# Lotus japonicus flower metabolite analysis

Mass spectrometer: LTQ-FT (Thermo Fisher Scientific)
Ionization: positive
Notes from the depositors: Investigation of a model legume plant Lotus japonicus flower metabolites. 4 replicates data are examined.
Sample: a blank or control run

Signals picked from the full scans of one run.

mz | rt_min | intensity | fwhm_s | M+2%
207.157 | 5.17 | 1.2e5 | 3 | -
294.264 | 5.17 | 2.3e5 | 7 | -
294.264 | 5.22 | 2.6e5 | 3 | -
266.232 | 5.24 | 9.5e4 | 11 | -
266.232 | 5.33 | 1.1e5 | 6 | -
294.264 | 5.35 | 3.1e5 | 8 | -
266.232 | 5.38 | 1.3e5 | 8 | -
294.264 | 5.47 | 3.2e5 | 5 | -
252.214 | 5.53 | 1.7e5 | 5 | -
294.264 | 5.54 | 3.1e5 | 5 | -
266.232 | 5.57 | 1.3e5 | 9 | -
294.264 | 5.68 | 3.1e5 | 5 | -
266.232 | 5.85 | 1.3e5 | 9 | -
271.187 | 5.86 | 7.8e4 | 3 | -
295.267 | 5.88 | 1.1e5 | 20 | -
271.190 | 5.91 | 9.3e4 | 3 | -
266.232 | 5.91 | 1.2e5 | 9 | -
266.232 | 6.10 | 1.2e5 | 10 | -
294.264 | 6.15 | 2.8e5 | 4 | -
266.232 | 6.32 | 1.2e5 | 17 | -
294.264 | 6.37 | 2.8e5 | 6 | -
207.158 | 6.54 | 1.1e5 | 4 | -
271.188 | 6.56 | 8.2e4 | 3 | -
294.264 | 6.56 | 2.8e5 | 3 | -
266.232 | 6.58 | 1.2e5 | 5 | -
252.213 | 6.80 | 1.9e5 | 5 | -
294.264 | 6.85 | 2.4e5 | 3 | -
294.264 | 6.91 | 2.8e5 | 7 | -
266.233 | 6.96 | 1.2e5 | 17 | -
252.214 | 6.97 | 2.2e5 | 3 | -
252.217 | 6.99 | 1.8e5 | 3 | -
294.264 | 7.18 | 2.6e5 | 5 | -
207.159 | 7.30 | 1.5e5 | 4 | -
266.232 | 7.39 | 1.1e5 | 5 | -
207.158 | 7.50 | 1.0e5 | 3 | -
294.264 | 7.53 | 2.5e5 | 5 | -
294.264 | 7.58 | 2.5e5 | 9 | -
294.264 | 7.75 | 2.4e5 | 6 | -
294.264 | 7.85 | 2.3e5 | 3 | -
266.232 | 7.91 | 1.0e5 | 6 | -
294.264 | 7.99 | 2.3e5 | 12 | -
266.233 | 8.01 | 9.8e4 | 16 | -
207.160 | 8.07 | 9.6e4 | 4 | -
266.232 | 8.28 | 8.6e4 | 4 | -
266.233 | 8.42 | 8.8e4 | 14 | -
294.264 | 8.57 | 2.1e5 | 10 | -
266.232 | 8.62 | 9.2e4 | 4 | -
294.264 | 8.65 | 2.0e5 | 4 | -
266.232 | 8.75 | 8.9e4 | 13 | -
294.264 | 8.80 | 2.0e5 | 4 | -
294.264 | 8.89 | 2.0e5 | 6 | -
266.232 | 8.89 | 9.5e4 | 4 | -
266.232 | 8.96 | 8.7e4 | 5 | -
252.217 | 9.07 | 1.7e5 | 3 | -
266.233 | 9.07 | 8.8e4 | 9 | -
266.232 | 9.17 | 8.6e4 | 11 | -
294.264 | 9.25 | 1.8e5 | 3 | -
294.264 | 9.30 | 1.8e5 | 5 | -
252.218 | 9.33 | 1.5e5 | 3 | -
207.158 | 9.42 | 1.0e5 | 3 | -
266.232 | 9.59 | 8.0e4 | 8 | -
294.264 | 9.79 | 1.7e5 | 6 | -
294.264 | 9.89 | 1.7e5 | 9 | -
294.264 | 10.10 | 1.6e5 | 4 | -
294.264 | 10.18 | 1.7e5 | 17 | -
266.232 | 10.18 | 8.3e4 | 4 | -
266.232 | 10.31 | 8.8e4 | 9 | -
266.232 | 10.42 | 8.2e4 | 9 | -
294.264 | 10.49 | 1.7e5 | 8 | -
266.232 | 10.54 | 8.6e4 | 4 | -
294.264 | 10.65 | 1.6e5 | 6 | -
266.232 | 10.68 | 8.2e4 | 5 | -
294.264 | 10.70 | 1.6e5 | 4 | -
266.232 | 10.76 | 8.1e4 | 3 | -
294.264 | 10.85 | 1.7e5 | 7 | -
294.264 | 10.99 | 1.7e5 | 11 | -
266.232 | 11.00 | 9.0e4 | 10 | -
207.159 | 11.04 | 1.1e5 | 3 | -
266.232 | 11.13 | 8.5e4 | 10 | -
224.186 | 11.21 | 3.0e5 | 3 | -
266.232 | 11.33 | 8.8e4 | 5 | -
294.264 | 11.34 | 1.7e5 | 5 | -
266.232 | 11.38 | 8.6e4 | 3 | -
294.264 | 11.41 | 1.6e5 | 5 | -
252.213 | 11.43 | 1.5e5 | 3 | -
266.232 | 11.43 | 8.9e4 | 3 | -
294.264 | 11.48 | 1.7e5 | 6 | -
266.232 | 11.56 | 8.7e4 | 9 | -
252.218 | 11.59 | 1.3e5 | 3 | -
271.187 | 11.60 | 8.1e4 | 3 | -
294.264 | 11.67 | 1.6e5 | 6 | -
266.232 | 11.72 | 9.3e4 | 8 | -
294.264 | 11.75 | 1.6e5 | 22 | -
266.232 | 11.78 | 8.9e4 | 3 | -
266.232 | 11.96 | 8.8e4 | 6 | -
252.214 | 12.01 | 1.1e5 | 4 | -
266.232 | 12.16 | 8.8e4 | 6 | -
271.189 | 12.17 | 7.8e4 | 3 | -
294.264 | 12.35 | 1.4e5 | 3 | -
207.159 | 12.43 | 1.1e5 | 2 | -
